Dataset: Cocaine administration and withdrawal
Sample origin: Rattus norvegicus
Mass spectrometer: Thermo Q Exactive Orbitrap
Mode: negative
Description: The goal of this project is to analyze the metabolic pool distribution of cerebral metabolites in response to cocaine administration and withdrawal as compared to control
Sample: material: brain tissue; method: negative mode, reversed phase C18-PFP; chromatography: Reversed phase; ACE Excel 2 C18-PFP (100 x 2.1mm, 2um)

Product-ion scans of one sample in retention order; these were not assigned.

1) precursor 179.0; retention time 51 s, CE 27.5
pk 135.9 4299, pk 137.1 243, pk 142.9 58, pk 151.0 123,
pk 161.0 221, pk 178.9 10000

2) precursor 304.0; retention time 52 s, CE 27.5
pk 110.0 550, pk 149.0 575, pk 178.0 323, pk 180.1 289,
pk 222.0 589, pk 224.0 10000, pk 225.0 1017, pk 260.0 320,
pk 286.0 108

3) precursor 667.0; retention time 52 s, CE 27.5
pk 221.0 340, pk 222.0 327, pk 250.7 123, pk 280.8 293,
pk 281.7 210, pk 310.9 106, pk 323.0 1360, pk 324.1 789,
pk 340.3 751, pk 340.9 7959, pk 342.0 3728, pk 343.0 134,
pk 383.1 305, pk 384.2 276, pk 424.5 1267, pk 425.2 696,
pk 425.9 1387, pk 442.9 245, pk 503.0 10000, pk 504.0 8711,
pk 505.1 134, pk 545.2 653, pk 546.3 1001, pk 587.2 712,
pk 588.1 1345, pk 604.9 1111, pk 605.9 1957, pk 648.0 253

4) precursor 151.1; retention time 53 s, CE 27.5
pk 107.9 413, pk 150.9 10000

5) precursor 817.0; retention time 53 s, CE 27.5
pk 323.1 613, pk 340.5 234, pk 341.1 1168, pk 424.9 383,
pk 502.5 332, pk 503.1 3350, pk 545.2 896, pk 587.0 1120,
pk 604.4 475, pk 605.0 1721, pk 646.9 101, pk 665.0 10000

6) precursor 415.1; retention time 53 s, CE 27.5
pk 125.1 143, pk 130.9 420, pk 143.0 1932, pk 148.9 159,
pk 161.0 1509, pk 179.0 10000, pk 218.9 165, pk 221.1 2247,
pk 232.9 149, pk 235.0 1359, pk 244.5 141, pk 245.2 182,
pk 251.0 137, pk 253.1 3159, pk 262.0 2407, pk 262.9 861,
pk 280.8 450, pk 305.2 125, pk 323.1 513, pk 341.0 580

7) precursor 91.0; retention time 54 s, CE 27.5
pk 59.0 531, pk 71.0 775, pk 89.0 460, pk 90.9 10000

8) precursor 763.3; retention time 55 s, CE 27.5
pk 221.2 1021, pk 280.7 279, pk 323.2 1879, pk 341.0 8633,
pk 342.1 378, pk 346.0 9038, pk 347.1 1342, pk 383.3 1680,
pk 424.5 1080, pk 425.1 588, pk 442.7 1271, pk 485.1 668,
pk 503.0 7456, pk 504.1 981, pk 527.3 254, pk 545.1 10000,
pk 546.2 1407, pk 584.0 529, pk 587.0 2751, pk 588.0 600,
pk 601.2 1451, pk 602.1 296, pk 605.0 575, pk 665.1 4832,
pk 666.1 1046, pk 703.3 979, pk 745.2 5693, pk 746.2 909

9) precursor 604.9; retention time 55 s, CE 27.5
pk 187.9 1209, pk 220.9 965, pk 222.2 157, pk 257.2 247,
pk 260.9 405, pk 264.1 363, pk 282.1 2937, pk 283.1 173,
pk 321.4 1708, pk 340.6 240, pk 362.0 2759, pk 380.1 936,
pk 383.0 10000, pk 384.1 1049, pk 385.1 445, pk 401.0 1024,
pk 403.2 420, pk 412.3 1389, pk 414.3 305, pk 431.2 172,
pk 478.3 2620, pk 479.2 927, pk 503.1 2551, pk 545.3 5571,
pk 560.3 1227, pk 587.2 2642

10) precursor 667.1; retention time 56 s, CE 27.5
pk 221.0 439, pk 280.9 256, pk 323.1 1114, pk 324.0 677,
pk 341.0 5049, pk 342.0 4150, pk 343.1 357, pk 383.1 1138,
pk 384.1 1208, pk 413.9 220, pk 424.4 386, pk 425.1 963,
pk 425.9 1517, pk 442.8 712, pk 443.9 1294, pk 485.1 902,
pk 486.1 874, pk 503.2 6670, pk 504.0 10000, pk 505.1 614,
pk 545.4 495, pk 546.3 1353, pk 587.0 452, pk 588.1 2908,
pk 589.0 191, pk 605.0 624, pk 605.9 3049, pk 648.0 1262

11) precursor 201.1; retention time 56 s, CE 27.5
pk 74.0 136, pk 114.0 215, pk 156.0 10000, pk 157.0 121

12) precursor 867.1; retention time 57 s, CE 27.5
pk 323.1 351, pk 341.1 706, pk 383.2 631, pk 413.0 123,
pk 424.9 273, pk 442.9 618, pk 502.9 3149, pk 545.2 350,
pk 587.1 1014, pk 604.8 446, pk 646.8 219, pk 665.1 10000

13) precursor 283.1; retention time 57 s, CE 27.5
pk 150.9 10000, pk 152.0 314

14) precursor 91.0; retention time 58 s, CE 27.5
pk 59.0 769, pk 70.9 860, pk 89.0 340, pk 90.9 10000

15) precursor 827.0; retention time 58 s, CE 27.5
pk 305.1 143, pk 323.1 10000, pk 341.0 1351, pk 383.3 136,
pk 424.8 377, pk 443.1 269, pk 503.0 5356, pk 545.3 3235,
pk 587.1 4854, pk 604.8 2352, pk 664.5 1190, pk 665.1 9165,
pk 707.2 3491, pk 725.0 101, pk 749.2 4692, pk 766.9 2101,
pk 809.0 965

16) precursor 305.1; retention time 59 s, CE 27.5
pk 110.9 10000, pk 287.1 107

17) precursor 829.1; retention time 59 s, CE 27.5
pk 323.0 3606, pk 324.1 911, pk 340.9 1375, pk 342.1 475,
pk 424.8 579, pk 425.6 107, pk 503.0 5664, pk 504.1 1469,
pk 545.2 1453, pk 546.3 480, pk 587.0 2495, pk 588.1 869,
pk 604.0 186, pk 604.9 2052, pk 605.9 766, pk 665.0 10000,
pk 666.1 3494, pk 707.2 919, pk 708.3 613, pk 749.1 1117,
pk 750.1 851, pk 767.0 953, pk 768.1 677, pk 809.1 188,
pk 810.1 130

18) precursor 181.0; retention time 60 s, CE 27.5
pk 121.9 400, pk 137.1 459, pk 138.0 5405, pk 139.0 210,
pk 180.9 10000

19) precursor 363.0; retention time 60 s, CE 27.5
pk 180.9 10000

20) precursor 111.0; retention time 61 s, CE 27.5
pk 110.9 10000

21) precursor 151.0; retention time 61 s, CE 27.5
pk 50.1 2734, pk 71.9 50, pk 73.1 62, pk 100.0 4426,
pk 101.0 92, pk 107.0 92, pk 108.0 67, pk 121.0 69,
pk 123.0 240, pk 133.1 58, pk 135.9 147, pk 150.9 10000

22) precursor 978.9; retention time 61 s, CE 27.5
pk 503.1 418, pk 545.1 358, pk 587.1 556, pk 605.2 637,
pk 665.0 2482, pk 707.1 1995, pk 749.2 538, pk 777.6 188,
pk 827.0 10000, pk 829.1 666, pk 859.3 526

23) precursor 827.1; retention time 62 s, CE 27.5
pk 323.1 217, pk 340.9 1151, pk 383.3 632, pk 442.7 1088,
pk 485.1 698, pk 502.9 5835, pk 545.3 411, pk 586.9 1328,
pk 604.8 478, pk 665.0 10000, pk 707.3 1274, pk 748.9 3757,
pk 766.3 215, pk 767.0 1823

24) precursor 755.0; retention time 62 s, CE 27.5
pk 272.9 630, pk 408.0 10000, pk 409.0 481, pk 426.0 676,
pk 488.1 324, pk 620.0 227, pk 657.2 217

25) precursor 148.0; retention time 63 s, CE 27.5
pk 71.0 165, pk 100.0 3254, pk 120.1 86, pk 128.9 373,
pk 130.0 107, pk 148.0 10000

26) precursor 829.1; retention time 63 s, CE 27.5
pk 323.1 2502, pk 324.1 546, pk 340.9 562, pk 342.1 220,
pk 383.2 197, pk 442.9 686, pk 443.9 270, pk 485.0 286,
pk 486.1 141, pk 503.0 4348, pk 504.0 1348, pk 545.2 548,
pk 546.3 196, pk 586.3 108, pk 587.0 1763, pk 588.0 754,
pk 604.2 176, pk 604.9 693, pk 605.9 180, pk 665.0 10000,
pk 666.1 4204, pk 707.2 760, pk 708.3 428, pk 749.1 2198,
pk 750.0 1102, pk 767.0 1812, pk 767.9 774, pk 809.1 455

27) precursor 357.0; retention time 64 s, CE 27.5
pk 277.0 10000, pk 278.2 1466

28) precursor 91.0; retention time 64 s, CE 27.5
pk 58.9 624, pk 71.0 909, pk 89.0 465, pk 91.0 10000

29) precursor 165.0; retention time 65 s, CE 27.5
pk 93.1 81, pk 108.9 116, pk 121.0 171, pk 137.0 7905,
pk 138.1 478, pk 149.0 182, pk 164.9 10000

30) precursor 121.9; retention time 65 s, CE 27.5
pk 78.0 822, pk 122.0 10000

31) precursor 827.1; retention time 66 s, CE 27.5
pk 281.0 114, pk 323.1 302, pk 341.0 2194, pk 383.2 404,
pk 424.9 651, pk 442.9 444, pk 485.0 188, pk 503.0 6187,
pk 545.2 1676, pk 586.5 305, pk 587.2 1710, pk 604.9 2168,
pk 665.0 10000, pk 707.1 1896, pk 749.1 3252, pk 766.5 380,
pk 767.2 2222

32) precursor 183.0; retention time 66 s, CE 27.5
pk 139.0 110, pk 164.9 10000

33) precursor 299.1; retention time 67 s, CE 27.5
pk 167.0 10000, pk 168.1 404

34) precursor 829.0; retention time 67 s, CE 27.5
pk 340.9 815, pk 342.0 167, pk 383.3 353, pk 442.9 862,
pk 444.1 120, pk 485.1 217, pk 486.2 105, pk 503.0 4463,
pk 504.1 1124, pk 545.1 230, pk 586.5 225, pk 587.1 677,
pk 588.2 207, pk 604.8 710, pk 606.0 169, pk 665.0 10000,
pk 666.1 3042, pk 707.3 510, pk 708.3 196, pk 748.9 2196,
pk 750.0 941, pk 767.0 1610, pk 768.2 525

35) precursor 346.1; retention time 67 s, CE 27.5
pk 211.0 10000, pk 212.0 235

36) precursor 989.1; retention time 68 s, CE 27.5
pk 323.0 1781, pk 485.4 106, pk 502.8 838, pk 545.0 232,
pk 586.6 212, pk 587.2 1256, pk 604.7 448, pk 665.0 3115,
pk 707.4 1128, pk 749.2 1202, pk 766.7 712, pk 767.3 313,
pk 827.0 10000, pk 869.4 704, pk 910.6 169, pk 911.2 548,
pk 929.1 574

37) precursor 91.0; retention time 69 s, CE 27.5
pk 58.9 707, pk 71.0 975, pk 88.9 369, pk 90.9 10000

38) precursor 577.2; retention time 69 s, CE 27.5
pk 166.8 123, pk 179.0 1783, pk 180.0 334, pk 221.1 943,
pk 233.2 166, pk 250.9 155, pk 281.0 389, pk 300.1 453,
pk 320.8 189, pk 322.2 338, pk 323.1 181, pk 340.8 1919,
pk 371.1 107, pk 383.2 10000, pk 384.3 781, pk 397.1 3708,
pk 398.2 179, pk 402.1 126, pk 414.0 240, pk 415.2 1631,
pk 416.2 174, pk 425.1 416, pk 442.8 1006, pk 467.1 110,
pk 478.0 149, pk 486.2 207, pk 487.1 183, pk 559.1 159

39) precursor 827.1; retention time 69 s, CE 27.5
pk 323.0 137, pk 340.8 1260, pk 383.1 1497, pk 442.4 453,
pk 443.0 888, pk 485.1 2231, pk 503.0 5659, pk 545.2 2454,
pk 586.9 2676, pk 604.2 254, pk 605.0 1059, pk 647.1 346,
pk 665.0 8882, pk 707.3 1343, pk 749.1 10000, pk 767.0 1757,
pk 791.0 166, pk 809.1 4307

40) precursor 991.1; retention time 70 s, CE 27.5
pk 383.2 551, pk 384.1 315, pk 485.1 4929, pk 486.1 4338,
pk 487.2 128, pk 605.0 908, pk 606.1 1288, pk 665.0 2668,
pk 666.0 4265, pk 707.3 425, pk 708.2 939, pk 749.0 862,
pk 750.1 2163, pk 767.0 359, pk 768.0 863, pk 827.0 2690,
pk 828.0 10000, pk 829.0 160, pk 869.5 258, pk 870.3 1174,
pk 911.0 395, pk 912.1 3503, pk 929.4 351, pk 930.1 1077

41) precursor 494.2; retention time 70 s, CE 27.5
pk 143.1 130, pk 161.1 9424, pk 215.1 130, pk 216.2 343,
pk 221.1 1484, pk 228.1 477, pk 276.2 975, pk 277.6 303,
pk 291.2 245, pk 318.9 351, pk 341.2 150, pk 347.3 155,
pk 353.1 566, pk 370.1 312, pk 371.4 457, pk 413.3 1332,
pk 431.0 126, pk 434.1 1714, pk 446.8 196, pk 449.1 718,
pk 455.2 10000, pk 457.0 711, pk 463.4 559, pk 464.1 7402,
pk 475.9 1017, pk 477.0 462, pk 485.2 4692

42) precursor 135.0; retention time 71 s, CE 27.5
pk 91.0 201, pk 92.0 391, pk 134.9 10000

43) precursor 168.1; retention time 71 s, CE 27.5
pk 81.0 110, pk 106.1 197, pk 123.0 314, pk 124.0 10000,
pk 147.9 6567, pk 149.0 374, pk 168.0 405

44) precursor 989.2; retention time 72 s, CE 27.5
pk 341.0 277, pk 383.1 490, pk 442.8 201, pk 485.1 4214,
pk 502.9 1481, pk 545.2 812, pk 574.8 282, pk 587.2 284,
pk 604.9 2378, pk 647.0 303, pk 647.6 104, pk 665.0 9253,
pk 707.3 786, pk 749.0 2556, pk 766.4 215, pk 767.1 760,
pk 827.1 10000, pk 869.2 986, pk 911.1 3264, pk 929.0 942,
pk 970.9 219

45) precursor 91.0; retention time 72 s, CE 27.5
pk 59.0 784, pk 61.0 52, pk 70.9 1009, pk 89.0 518,
pk 91.0 10000

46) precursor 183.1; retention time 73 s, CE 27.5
pk 138.9 171, pk 164.9 10000, pk 166.0 108

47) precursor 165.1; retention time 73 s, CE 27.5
pk 109.1 114, pk 121.1 460, pk 122.1 103, pk 136.8 8003,
pk 138.0 513, pk 148.9 883, pk 150.1 103, pk 165.0 10000

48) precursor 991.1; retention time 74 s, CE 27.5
pk 383.2 400, pk 485.2 3569, pk 486.2 3428, pk 503.0 1033,
pk 504.1 1134, pk 545.1 360, pk 546.2 413, pk 587.1 292,
pk 588.1 353, pk 605.0 1492, pk 606.0 2036, pk 648.1 258,
pk 665.0 5107, pk 666.1 9331, pk 707.3 472, pk 708.3 731,
pk 749.3 1372, pk 750.1 2803, pk 767.0 510, pk 768.0 1608,
pk 827.2 4258, pk 828.1 10000, pk 869.5 336, pk 870.4 1121,
pk 911.5 1340, pk 912.2 4304, pk 930.1 2128, pk 972.1 383

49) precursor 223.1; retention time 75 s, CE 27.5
pk 205.0 2878, pk 206.0 10000

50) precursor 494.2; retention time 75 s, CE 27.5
pk 143.2 316, pk 160.9 4004, pk 182.8 346, pk 191.8 509,
pk 251.6 1451, pk 253.1 495, pk 269.1 255, pk 277.2 223,
pk 306.1 354, pk 368.4 834, pk 370.2 1379, pk 372.5 507,
pk 373.8 1224, pk 382.2 866, pk 383.2 463, pk 385.1 424,
pk 396.4 313, pk 405.0 283, pk 420.2 427, pk 430.8 478,
pk 434.3 7539, pk 439.1 436, pk 449.5 309, pk 450.3 884,
pk 455.1 5464, pk 464.1 10000, pk 477.4 834, pk 485.2 2017

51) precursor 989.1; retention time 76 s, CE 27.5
pk 340.9 148, pk 383.1 785, pk 442.8 115, pk 485.2 6616,
pk 502.9 802, pk 545.1 487, pk 574.8 202, pk 586.9 168,
pk 605.0 2544, pk 647.0 475, pk 665.0 8525, pk 707.2 947,
pk 749.1 2766, pk 767.0 1100, pk 827.0 10000, pk 869.2 909,
pk 911.1 3147, pk 929.0 936
